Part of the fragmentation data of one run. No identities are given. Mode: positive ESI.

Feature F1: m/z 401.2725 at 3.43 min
#m/z	rel_int
173.0802	53.2
185.1416	35.8
189.2193	35.8
191.0190	44.0
192.9958	33.9
193.1257	45.9
197.1392	42.2
201.0670	40.4
202.8994	39.4
203.1404	50.5
208.0703	51.4
219.1020	52.3
221.1211	40.4
221.1478	38.5
242.0820	44.0
257.0646	48.6
271.9422	34.9
275.1574	41.3
285.1548	39.4
295.2108	45.0
305.8029	44.0
322.0715	40.4
333.1998	100.0
335.1785	35.8
337.1814	38.5
341.2066	99.1
343.1815	44.0
343.2195	48.6
346.7106	49.6
347.2814	41.3
355.1867	48.6
358.1930	34.9
359.2482	38.5
361.7340	38.5
399.1305	40.4
399.2214	65.1

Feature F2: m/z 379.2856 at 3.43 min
#m/z	rel_int
105.0685	48.0
121.0640	63.6
153.0551	58.4
157.0639	55.8
163.0777	45.4
171.1173	58.4
175.1096	51.9
183.1138	62.3
190.1702	45.4
194.1114	49.3
195.0606	46.7
205.1218	51.9
221.1152	67.5
229.1849	58.4
231.0472	59.7
245.1690	54.5
249.0851	57.1
249.1856	55.8
252.9278	57.1
253.1905	53.2
266.1688	46.7
276.1683	70.1
283.1357	62.3
284.9532	74.0
298.9108	71.4
299.0934	45.4
299.1851	46.7
318.2301	49.3
320.9120	63.6
345.1268	53.2
347.0331	46.7
347.1776	79.2
364.3992	49.3
377.1938	87.0
377.2235	100.0
377.2575	51.9

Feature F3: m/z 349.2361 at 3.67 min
#m/z	rel_int
94.0401	11.8
109.0226	11.3
126.9213	12.4
132.0585	13.4
143.1048	10.5
147.0832	14.5
147.1242	13.2
157.0186	12.1
163.1128	13.2
164.0773	11.8
165.0882	10.8
175.0828	15.5
193.0727	14.2
199.1721	11.8
203.1029	10.8
207.0922	12.1
231.1323	17.6
233.0835	12.9
234.1144	23.4
235.9752	13.2
239.0508	14.2
243.1319	15.8
259.0936	13.2
259.1292	100.0
260.1339	14.7
273.1414	11.8
273.2983	10.8
275.1260	11.6
283.2386	19.2
283.8183	11.8
308.9766	12.1
312.1710	11.8
328.9594	11.6
331.1856	13.7
334.2072	13.2
347.1701	20.5

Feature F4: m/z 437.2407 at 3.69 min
#m/z	rel_int
99.1001	16.4
133.0276	16.1
147.0158	21.2
149.0301	17.0
152.0424	13.5
162.1158	18.6
179.0517	17.7
223.1402	15.4
230.0197	13.5
238.1075	13.5
253.1869	13.8
254.8676	15.4
261.1846	20.3
289.1733	14.8
300.9126	25.7
303.1118	14.5
311.0579	14.1
323.2539	17.7
333.1738	14.1
343.2177	23.1
359.2221	24.4
361.2325	100.0
361.3134	17.4
362.0740	16.1
362.2341	13.2
364.1707	13.8
384.2648	13.5
386.2115	19.9
392.1406	14.5
402.2204	16.7
411.3136	14.1
418.2307	16.4
419.2242	19.3
423.2507	13.8
428.0495	13.8
435.2269	15.8

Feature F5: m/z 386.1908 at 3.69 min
#m/z	rel_int
119.0819	89.9
119.0971	91.6
123.0378	72.9
137.0041	66.1
146.0716	66.1
148.0792	66.1
159.0799	81.4
163.1079	71.2
172.0997	69.5
173.0799	66.1
182.0219	93.2
211.0618	66.1
214.9977	88.1
217.0758	69.5
229.0833	81.4
241.1074	64.4
272.1222	71.2
291.1901	62.7
297.1279	94.9
305.0965	79.7
306.3593	69.5
307.9111	66.1
309.9780	67.8
313.1423	81.4
314.0690	72.9
319.1530	66.1
319.2170	79.7
322.1423	79.7
325.1599	67.8
334.6609	64.4
340.2054	93.2
340.7121	91.6
340.9765	67.8
342.1680	74.6
349.2153	100.0
355.1602	67.8

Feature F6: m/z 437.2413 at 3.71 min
#m/z	rel_int
50.9740	14.9
131.0820	14.9
155.0877	16.0
156.0655	16.0
162.9735	17.7
175.9505	16.0
188.0305	15.6
213.1059	16.3
219.0990	18.4
223.0693	15.3
239.1529	19.1
246.1170	16.7
259.1231	17.0
261.1833	26.0
264.9075	16.0
289.1400	16.7
294.6982	15.3
303.1191	16.7
303.1469	15.3
303.2057	21.2
329.2057	19.1
338.1721	16.7
343.2262	19.4
343.7825	23.6
344.2314	24.0
345.2258	17.4
355.0142	16.0
356.9964	18.1
358.2304	19.1
359.2233	18.7
361.2372	100.0
362.2352	29.9
363.2416	15.6
364.0916	17.7
401.2201	15.6
435.2009	16.7

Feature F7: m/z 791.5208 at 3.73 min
#m/z	rel_int
177.0687	4.3
197.0219	4.6
294.3158	4.3
337.1009	5.1
346.8440	4.1
348.0753	4.2
363.2227	4.6
374.2067	4.2
375.1503	4.2
375.9948	4.9
377.2265	9.6
378.8239	5.6
402.1971	4.3
409.6574	4.8
417.2513	4.4
433.2487	4.2
436.1567	6.9
437.1917	100.0
438.1991	30.9
439.1970	8.4
439.2389	4.3
440.1926	4.1
450.8261	5.3
451.3670	5.4
453.1671	10.5
454.1663	4.3
457.2067	5.0
544.5455	4.6
570.9809	6.1
670.7661	4.6
767.0612	4.5

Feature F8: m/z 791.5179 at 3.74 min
#m/z	rel_int
312.0697	4.7
375.2168	4.7
377.2278	10.5
378.2252	4.0
399.2097	4.3
437.1925	100.0
438.1943	26.1
439.1966	9.6
453.1707	14.5
454.1711	5.7

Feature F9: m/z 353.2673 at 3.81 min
#m/z	rel_int
107.0869	10.6
119.0842	11.1
131.0819	11.8
133.0644	10.9
137.0601	13.0
141.0917	11.1
165.0881	55.5
193.1116	11.6
197.1585	11.8
201.0385	12.1
207.1069	20.6
217.0420	14.2
222.1399	12.5
235.1298	100.0
236.1341	26.0
237.1415	11.8
249.1256	10.6
251.1491	10.6
262.1552	13.5
264.1758	12.3
273.1507	13.0
277.1755	20.1
283.2056	10.6
290.1793	10.9
291.2004	12.5
294.9439	11.1
295.1250	12.5
297.1726	10.6
310.1463	12.1
313.0369	12.5
313.0686	11.1
313.3045	11.3
318.1481	10.6
335.2217	12.8
336.2191	11.8
351.2112	25.1

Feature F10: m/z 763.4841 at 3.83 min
#m/z	rel_int
100.0473	7.9
135.0757	7.7
158.9646	8.5
251.0293	7.7
276.1514	8.8
336.9435	7.5
347.1105	7.5
347.2032	8.5
348.1826	7.5
351.2263	7.9
377.1721	8.1
392.1684	8.3
407.1880	7.1
417.2191	9.6
419.2204	7.3
425.1853	8.1
434.1889	9.6
437.1944	100.0
438.1946	19.4
439.1950	16.1
444.8507	7.3
453.1649	25.2
454.1583	9.0
491.9286	7.7
494.2791	7.5
496.0679	7.3
505.1451	7.1
565.1237	7.5
638.6830	7.9
642.3238	7.1
643.7466	8.3
659.0267	7.1
659.8136	8.1
671.9822	8.8
679.2848	7.5
721.0682	7.7

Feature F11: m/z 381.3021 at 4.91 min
#m/z	rel_int
110.0328	13.4
117.0670	11.1
131.1231	14.7
133.0874	11.6
145.9611	10.1
148.0794	12.9
163.9961	12.9
175.8501	11.4
179.0625	10.9
182.0221	10.6
193.1193	42.4
195.0827	11.4
207.1355	10.4
211.1496	10.9
221.1061	10.9
222.1132	11.6
233.1082	10.9
235.0809	13.6
235.1306	100.0
236.1344	23.5
253.1143	10.1
261.0321	11.9
263.1646	11.6
268.2078	10.1
292.2404	11.1
307.1507	11.1
316.1690	13.1
325.1816	11.1
332.0600	12.9
336.1479	11.1
343.2106	10.6
343.2365	10.6
345.2669	11.6
362.2449	11.9
363.2515	18.9
379.2425	17.2

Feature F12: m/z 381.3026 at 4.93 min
#m/z	rel_int
141.0914	4.8
162.9811	5.7
168.0107	4.6
169.1241	5.1
171.1277	4.9
181.0812	4.8
189.0851	5.0
193.1195	28.3
193.8259	5.6
194.1287	4.6
197.0330	5.8
205.0163	5.2
208.0990	4.6
213.0259	5.7
213.0768	5.6
213.1610	5.2
221.1156	5.8
223.1306	11.6
229.0704	5.7
231.0290	6.8
235.1288	100.0
236.1346	20.3
267.2052	5.4
282.1721	4.6
287.1303	5.3
295.1116	4.7
306.1822	5.1
309.1627	5.3
325.1658	4.8
335.9875	5.7
337.2543	4.7
342.1390	4.8
363.2516	10.0
364.2515	4.7
365.3074	5.1
379.2344	9.3

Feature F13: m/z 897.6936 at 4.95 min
#m/z	rel_int
167.0398	10.4
169.0155	10.9
210.1044	9.8
211.0639	64.3
212.0643	10.2
227.0593	9.1
229.0733	66.5
229.1156	10.2
230.0808	12.9
233.0719	12.0
247.0865	25.0
289.1501	9.3
307.1563	59.9
308.1613	26.2
310.1606	10.4
325.1666	100.0
326.1774	35.3
327.1731	20.2
328.1956	9.1
330.1702	12.4
331.1813	26.8
343.1791	37.3
383.1709	51.7
405.1393	9.3
441.2827	12.2
479.2648	38.1
480.2794	22.8
481.2697	13.3
498.2821	10.0
594.0788	12.0
610.2004	10.0
611.3830	64.7
612.3860	46.1
613.3819	20.0
617.2294	10.2
617.3979	15.5

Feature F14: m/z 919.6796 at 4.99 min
#m/z	rel_int
174.9884	53.2
227.0631	54.5
259.1359	61.0
287.0292	52.0
289.0925	57.1
307.1578	46.8
311.1039	53.2
320.1673	70.1
326.1693	53.2
343.0892	61.0
343.1822	48.0
347.1623	74.0
367.1847	64.9
371.1606	46.8
399.1144	50.6
403.1869	66.2
406.1571	46.8
415.1202	57.1
415.1526	55.9
424.9313	53.2
455.0521	62.4
455.2059	49.3
499.2819	46.8
514.2553	53.2
537.2663	52.0
558.2864	68.8
567.2736	57.1
571.1329	49.3
613.1727	58.4
635.3661	100.0
681.6833	63.6
706.0645	54.5
780.4326	53.2
810.9639	63.6
816.5547	58.4
830.7506	55.9

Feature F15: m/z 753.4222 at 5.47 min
#m/z	rel_int
160.0706	6.7
174.0844	4.9
179.0549	5.3
189.1619	5.2
225.1098	4.5
230.1259	9.0
235.0721	6.0
256.1373	4.8
258.1058	5.4
299.1832	4.1
303.7398	5.2
345.2156	4.5
362.1809	5.0
385.2415	5.1
388.1643	100.0
389.1660	36.3
390.1634	37.6
391.1623	13.4
404.2592	4.5
427.2564	4.5
438.9749	5.2
442.0276	4.4
452.1456	4.5
663.2130	4.6
743.3481	4.9

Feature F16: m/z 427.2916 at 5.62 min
#m/z	rel_int
307.2007	4.1
367.2238	100.0
368.2267	24.4
369.2307	4.6

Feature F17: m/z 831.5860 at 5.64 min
#m/z	rel_int
162.1475	4.0
173.1324	6.2
215.1058	4.1
269.2243	14.4
270.2294	5.4
275.9398	4.4
287.2390	4.9
307.1974	8.6
309.2154	5.7
325.2174	4.4
367.2238	39.6
368.2262	6.5
369.2372	12.5
427.2433	100.0
428.2476	14.5
428.3008	4.0
429.2599	57.6
430.2587	10.2

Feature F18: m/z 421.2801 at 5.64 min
#m/z	rel_int
133.1011	73.6
149.0397	64.9
149.0956	100.0
177.0526	96.5
179.0740	64.9
185.1276	85.9
189.1177	91.2
191.0682	82.4
210.1474	75.4
215.0533	84.2
216.1810	68.4
221.0499	71.9
223.0720	89.4
229.0702	68.4
237.1078	85.9
246.1916	75.4
267.0716	94.7
285.2148	93.0
287.2346	87.7
305.1974	73.6
310.9949	71.9
320.1101	85.9
321.1362	64.9
321.1756	78.9
322.1674	100.0
322.8929	89.4
335.2109	66.7
337.1663	75.4
339.1421	71.9
345.2393	91.2
351.1838	94.7
367.2263	71.9
369.1910	75.4
383.1902	70.1
401.2475	85.9
419.2486	71.9

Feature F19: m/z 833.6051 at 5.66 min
#m/z	rel_int
119.0907	9.2
121.0968	8.1
147.1197	9.9
161.1286	13.5
173.1297	10.6
197.1502	9.9
225.0527	8.2
227.1770	10.3
231.1741	8.4
239.1620	7.7
269.2268	8.4
270.2263	22.9
287.2291	12.8
288.2405	14.5
296.2303	8.4
300.2126	9.9
315.8632	9.0
345.1967	11.0
350.9021	8.2
362.9874	10.6
367.2215	59.2
367.2671	11.7
368.2289	11.2
369.2404	12.8
421.2300	9.0
427.2425	100.0
428.2509	35.0
429.2613	75.4
430.2651	27.5
431.2567	8.1
460.2705	9.7
492.9001	8.1
494.5625	7.9
498.7573	9.9
567.2402	8.6
798.3267	7.9

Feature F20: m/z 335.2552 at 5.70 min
#m/z	rel_int
95.0949	4.5
105.0767	4.0
121.0224	6.5
135.0759	6.3
139.1156	4.3
149.0910	8.4
158.9649	4.1
175.1102	8.4
176.1079	4.2
187.1041	6.1
189.1251	6.4
192.1083	5.6
206.0862	6.4
206.1256	10.5
207.0990	22.9
208.1027	10.8
219.1338	17.2
221.1254	5.1
247.0294	4.5
247.1292	100.0
248.1337	35.7
265.1376	8.2
276.1982	4.8
276.2394	4.5
277.2187	4.5
291.6832	4.0
294.2418	4.6
301.2218	10.2
317.2089	24.2
318.2109	9.7
318.2406	6.3
319.2155	9.8
333.1800	9.8

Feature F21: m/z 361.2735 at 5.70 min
#m/z	rel_int
127.0518	25.1
131.0847	21.6
133.0141	24.0
135.9607	29.8
150.1399	32.7
161.1309	22.2
169.0986	22.2
171.1174	23.4
198.0847	23.4
214.0889	23.4
218.1812	22.8
220.0161	25.1
233.9751	27.5
237.1358	20.5
239.1008	22.8
247.1639	22.8
248.8089	38.0
252.8425	24.0
265.9579	22.8
273.1775	42.7
274.1847	23.4
276.2114	29.8
295.1631	29.8
299.1796	21.6
305.1423	23.4
305.1771	28.1
317.2407	28.7
323.2332	22.2
336.2432	26.3
336.8564	24.0
346.2589	20.5
350.8391	21.0
352.7798	21.6
359.2151	100.0
359.3954	32.2

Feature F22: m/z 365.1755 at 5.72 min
#m/z	rel_int
93.0667	23.5
119.0811	24.1
120.9788	33.3
121.0653	29.0
121.1014	32.7
135.0797	33.9
143.0030	32.7
154.0861	28.4
159.1118	27.2
161.0995	23.5
169.0421	33.3
169.0986	30.2
171.0332	24.1
173.0962	27.8
201.0419	26.5
227.0966	25.3
228.1051	27.2
237.1758	51.2
243.0947	28.4
254.1225	27.8
265.2124	25.9
284.0676	26.5
287.3130	26.5
289.9632	26.5
295.1258	24.1
297.0568	24.1
297.1803	24.7
317.2410	24.1
323.2836	27.8
325.1717	25.9
325.2040	24.1
345.2127	26.5
345.2562	25.9
346.2593	23.5
348.1724	30.2
363.2492	100.0

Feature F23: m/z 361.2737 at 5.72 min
#m/z	rel_int
139.1100	30.8
164.0831	32.9
169.0390	30.1
193.0954	25.2
197.0501	28.7
201.0532	28.7
202.0107	26.6
203.1066	40.6
205.0936	27.3
226.9556	28.7
232.1437	32.2
234.1522	53.8
235.1486	59.4
238.9442	30.8
245.0354	25.9
250.1858	26.6
271.1360	27.3
274.1786	26.6
275.1241	32.9
288.8766	30.8
290.9771	25.2
305.2017	25.9
313.1750	25.2
314.2005	25.9
322.1755	27.3
322.9617	28.7
341.1430	26.6
341.2103	54.5
344.2149	28.7
344.2592	27.3
344.3293	25.9
344.9129	25.2
347.1448	31.5
358.3781	25.2
359.2204	100.0
359.2646	28.0

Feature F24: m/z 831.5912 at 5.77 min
#m/z	rel_int
367.2246	54.8
368.2271	16.9
427.2463	100.0
428.2488	23.4
429.2500	4.7

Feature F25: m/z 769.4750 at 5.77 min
#m/z	rel_int
95.0502	5.2
103.9821	6.3
117.0691	5.5
127.0695	5.2
158.9596	5.8
185.1304	5.0
189.1643	5.5
247.1323	7.2
285.2183	5.3
301.3375	6.1
307.2039	6.1
321.2254	5.1
361.2290	20.0
362.2372	10.6
363.2531	24.9
365.1347	100.0
365.1934	6.3
366.1369	27.9
367.2245	57.4
368.2260	18.7
369.2280	17.0
397.3036	7.5
427.2450	28.5
427.3462	6.3
428.2492	15.2
429.2486	5.1
443.2070	5.3
457.2915	5.5
483.1202	5.6
504.1485	5.7
542.5041	5.8
550.7427	5.0
572.7505	5.3
594.2434	5.0
695.8865	5.9
735.4153	5.5

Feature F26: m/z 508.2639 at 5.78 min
#m/z	rel_int
93.0646	6.7
121.0705	7.6
128.0268	5.6
151.0334	7.3
171.1120	5.7
173.0617	5.7
221.1508	6.2
229.0763	8.6
241.1958	6.9
278.1389	6.3
309.1363	6.5
312.2489	7.8
319.1960	7.5
319.2288	6.5
320.7228	6.3
323.9378	6.7
351.1892	6.9
367.2229	75.8
368.2269	43.6
369.2377	10.7
382.2085	6.5
385.2291	7.0
395.2480	6.2
397.2957	5.9
427.2467	100.0
428.2500	89.0
429.2497	29.9
432.9461	5.7
439.1910	6.0
440.9273	6.0
447.2251	5.9
454.9458	6.0
460.1808	6.2
461.2186	5.9
476.3088	6.9
491.3082	6.7

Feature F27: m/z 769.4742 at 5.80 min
#m/z	rel_int
173.1011	6.1
179.0574	4.7
215.0564	5.0
239.9660	6.0
279.1655	5.1
299.3412	6.5
315.0047	6.4
361.2360	8.1
362.2383	4.6
363.2483	17.9
364.2435	5.1
365.0832	5.8
365.1341	100.0
366.1393	41.1
366.1966	4.9
366.9065	4.6
367.1409	7.0
367.2243	46.2
367.2916	5.5
368.1764	6.7
368.2267	22.3
375.3238	5.0
405.1914	5.5
409.1743	5.1
412.0814	4.4
413.1726	5.0
427.2438	25.4
428.2434	15.3
429.2459	4.8
511.1423	5.0
569.1045	4.4
571.0760	4.8
635.2339	4.6
639.4282	4.6
668.3823	4.7
703.0543	4.9

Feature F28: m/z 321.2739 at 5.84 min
#m/z	rel_int
103.1216	38.7
121.0946	37.9
131.0820	37.9
131.0979	46.0
156.0878	38.7
157.1062	34.7
163.1115	62.9
175.1463	47.6
177.1295	35.5
185.1115	38.7
188.1505	34.7
192.1122	41.9
199.1164	41.1
199.1669	37.9
207.0963	37.9
215.1468	35.5
219.1401	34.7
223.1736	58.9
233.1581	36.3
235.1298	45.2
235.1664	52.4
240.1662	37.1
253.1428	46.0
257.1888	43.6
262.7872	38.7
269.2549	44.4
273.1443	36.3
277.2196	66.1
283.2036	59.7
288.0987	44.4
291.2025	36.3
292.1010	48.4
301.2109	57.2
303.2265	100.0
319.2248	42.7
319.2603	45.2

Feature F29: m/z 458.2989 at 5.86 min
#m/z	rel_int
111.0685	45.1
120.0525	39.2
137.0824	100.0
152.9888	54.9
173.0149	42.2
181.0840	39.2
195.0357	42.2
195.1389	43.1
213.1234	40.2
215.9270	46.1
223.0932	38.2
227.0723	44.1
236.1288	54.9
238.0835	39.2
245.1099	48.0
245.1940	51.0
251.0549	40.2
270.1374	38.2
279.1956	43.1
285.2120	42.2
295.2265	37.3
317.1131	40.2
333.1418	38.2
344.2182	40.2
369.1666	48.0
371.0619	38.2
371.9817	45.1
381.1361	49.0
396.0400	57.8
397.1773	42.2
398.1931	42.2
409.1504	47.1
409.2752	43.1
415.2087	43.1
416.2118	45.1
424.0216	45.1

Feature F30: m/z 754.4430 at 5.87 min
#m/z	rel_int
105.0706	4.6
145.1140	5.8
161.1271	4.1
177.1244	4.1
201.1602	4.5
307.2034	4.8
308.2157	4.0
350.1088	5.1
350.8913	4.3
352.1038	6.0
352.1933	4.1
352.9592	4.8
363.9703	4.5
367.2240	99.0
368.2253	24.6
369.2356	4.3
386.9538	4.3
416.2036	4.7
427.2456	100.0
428.2493	34.4
429.2484	7.4
455.1289	4.2
474.8645	4.0
500.1719	4.4
566.7672	5.3
608.9384	4.1

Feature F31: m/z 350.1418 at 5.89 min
#m/z	rel_int
108.9545	58.1
123.0801	48.8
130.9160	61.6
131.9470	51.1
150.0955	59.3
160.0531	53.5
166.9938	51.1
170.0988	51.1
171.8575	52.3
186.1230	51.1
187.0036	54.6
195.1137	55.8
197.0473	58.1
208.2141	55.8
215.1501	63.9
226.9526	55.8
228.9979	53.5
231.9133	60.4
233.0935	89.5
251.1181	53.5
255.2148	66.3
273.1810	69.7
279.1060	51.1
285.2761	47.7
287.1617	53.5
289.1979	51.1
301.1551	58.1
307.3152	52.3
309.0827	61.6
309.1562	47.7
311.0658	57.0
319.2271	48.8
325.1716	50.0
331.1585	74.4
331.2708	51.1
348.2949	100.0

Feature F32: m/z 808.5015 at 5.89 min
#m/z	rel_int
101.0011	8.2
145.1069	10.3
218.0697	7.3
221.1362	10.1
232.0436	9.3
232.1406	7.6
252.0523	9.5
285.1753	8.8
288.9171	8.4
304.1944	7.8
307.2017	9.1
309.9929	7.8
315.1994	8.2
319.7479	9.9
335.2117	8.2
363.4318	7.6
366.4117	9.3
367.2244	100.0
367.2783	8.2
368.2273	16.6
371.1574	9.1
381.1947	8.4
403.2498	7.6
404.1588	35.8
405.1656	11.2
406.1582	10.8
407.1689	7.6
425.1822	7.5
427.2469	92.7
428.2490	41.0
429.3155	9.5
435.1233	7.8
686.3627	8.6
720.0177	7.5
748.3260	7.6
753.0034	7.6

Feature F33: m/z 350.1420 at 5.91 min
#m/z	rel_int
93.0686	64.9
108.0985	69.2
121.1014	61.7
127.0743	54.3
131.0936	69.2
145.0590	54.3
161.0944	52.1
182.1917	50.0
189.1647	57.5
205.1249	58.5
206.2064	76.6
209.0792	50.0
211.0547	46.8
217.1628	45.8
229.9721	57.5
235.0967	47.9
237.1145	55.3
243.0305	45.8
247.2486	47.9
248.0471	63.9
273.2797	60.7
285.1249	47.9
292.9354	49.0
297.1425	100.0
299.0835	45.8
305.2434	47.9
305.9321	56.4
312.6611	46.8
331.2599	62.8
332.2602	45.8
334.6728	45.8
335.1607	53.2
345.2344	47.9
347.2274	60.7
348.2863	71.3

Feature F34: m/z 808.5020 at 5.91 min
#m/z	rel_int
136.0351	4.9
145.0997	4.7
179.0736	5.8
226.9513	8.2
229.0135	5.2
243.9371	5.1
255.0686	4.2
274.1421	6.2
280.1375	4.7
285.2223	4.4
305.1464	4.9
325.2183	4.9
344.2000	6.3
352.1040	4.8
367.2234	100.0
368.2272	28.3
370.2517	4.8
393.3090	6.1
404.1613	18.5
405.1800	4.5
405.8892	6.8
406.1613	8.3
407.1632	6.2
409.2192	5.0
413.2339	4.7
427.2451	83.7
428.2472	36.6
429.2546	7.2
442.2202	4.7
451.8624	5.0
510.1763	4.3
515.3080	4.4
532.9821	4.6
679.5977	4.4
710.3759	4.8
735.6058	4.9

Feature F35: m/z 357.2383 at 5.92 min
#m/z	rel_int
95.0853	71.4
128.9835	52.9
139.0734	55.7
151.0679	60.0
163.0754	50.0
165.1170	81.4
167.0375	74.3
182.1272	71.4
184.1197	74.3
187.1151	72.9
197.0277	64.3
226.1649	60.0
227.1025	71.4
228.1051	54.3
233.0814	57.1
255.1226	61.4
257.1095	50.0
258.2051	72.9
269.1868	74.3
271.1355	87.2
285.1114	50.0
288.9307	70.0
297.1417	68.6
297.1768	85.7
311.8243	62.8
313.6717	54.3
314.1793	62.8
317.1453	52.9
321.2368	58.6
328.1168	52.9
329.3470	50.0
336.1085	51.4
355.1715	38.6
355.2236	95.7
355.2734	100.0

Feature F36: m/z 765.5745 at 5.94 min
#m/z	rel_int
97.9372	4.8
157.1015	5.8
187.2376	7.5
207.1617	6.0
218.9520	4.7
227.1834	6.1
273.2105	5.3
307.2103	10.7
308.2011	6.3
309.2075	6.2
326.2201	6.5
361.2345	100.0
362.2368	23.3
363.2462	7.5
363.2990	5.4
365.1357	19.6
365.2582	5.3
367.2232	48.4
368.2256	14.8
376.1805	5.4
385.2382	6.7
400.2885	6.6
404.1512	5.1
419.1969	6.1
427.2426	41.6
428.2506	12.1
451.2323	5.1
453.2888	5.2
473.2013	6.2
486.2225	5.3
523.3018	4.9
528.2331	5.1
560.8807	5.4
566.2702	4.9
574.2717	5.1
615.1854	5.3

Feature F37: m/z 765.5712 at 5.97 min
#m/z	rel_int
228.9411	4.0
279.1058	4.5
295.2246	5.5
307.1964	4.6
326.2235	5.3
342.8316	5.3
343.2185	4.0
357.1396	4.0
359.2144	4.5
361.2334	100.0
362.2362	24.6
362.2793	5.3
363.1953	4.4
365.1349	13.7
367.2219	26.0
368.2279	11.1
373.1877	4.5
379.1538	4.1
416.7356	4.8
423.8782	4.0
427.2448	47.7
427.3715	4.9
428.2448	16.4
447.1626	4.4
699.4875	5.6
741.3909	4.3

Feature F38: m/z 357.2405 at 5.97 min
#m/z	rel_int
99.0964	55.9
105.0685	63.2
123.1175	57.4
131.0867	64.7
133.0991	72.0
141.0821	70.6
147.1127	79.4
151.1111	67.6
157.0964	72.0
163.0752	61.8
167.0888	78.0
171.0133	61.8
197.1309	75.0
213.0596	61.8
220.9290	54.4
223.1140	64.7
229.0887	67.6
246.1421	73.5
257.0998	61.8
258.1953	61.8
259.1372	75.0
263.8530	61.8
269.2487	57.4
271.1259	58.8
278.1095	91.2
279.1910	61.8
288.1328	73.5
292.2204	57.4
303.2441	100.0
313.0163	57.4
315.2175	79.4
320.2068	64.7
333.3416	60.3
339.1861	64.7
341.2114	72.0
355.1354	57.4

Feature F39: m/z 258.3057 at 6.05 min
#m/z	rel_int
65.9306	43.3
92.8843	31.5
96.0890	29.9
97.1040	35.4
98.1045	37.8
109.0978	40.2
111.0832	41.8
122.0996	30.7
123.0777	40.9
130.1270	36.2
151.0702	33.1
153.0552	50.4
162.0984	33.1
165.0887	37.8
171.1174	30.7
184.9736	30.7
185.8515	30.7
187.1667	38.6
189.0059	37.8
189.0469	31.5
189.1317	29.9
192.1813	63.8
193.1534	33.9
202.0442	33.9
205.1133	33.1
205.1902	35.4
207.1803	37.8
210.1881	29.1
219.0961	41.8
220.1606	40.9
223.0723	40.9
230.1076	34.7
233.1510	38.6
241.9768	33.1
256.2645	50.4
256.3010	100.0

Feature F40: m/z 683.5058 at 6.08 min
#m/z	rel_int
95.0155	54.7
185.0739	53.4
214.1211	49.3
216.1845	54.7
246.1110	66.7
277.1747	58.7
281.1107	49.3
282.1324	46.7
283.0958	53.4
288.9239	48.0
303.1854	58.7
311.1465	48.0
323.1761	46.7
340.1550	53.4
349.2201	65.3
350.1242	62.7
358.1482	54.7
358.2235	74.7
361.2413	40.0
362.2379	50.7
367.1509	49.3
367.2332	88.1
373.2340	49.3
375.2125	50.7
404.1679	52.0
419.1643	46.7
420.2200	49.3
427.2487	68.0
430.9000	53.4
543.2933	100.0
550.1696	56.0
576.2618	76.0
610.8109	65.3
620.1304	53.4
653.4062	62.7
681.4188	42.7

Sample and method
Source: Cyanobacteria
Instrument: maXis
Preparation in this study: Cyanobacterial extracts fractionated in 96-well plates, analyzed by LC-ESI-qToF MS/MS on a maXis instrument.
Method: LC-ESI-qToF MS/MS, maXis
Dataset: Cyanobacteria
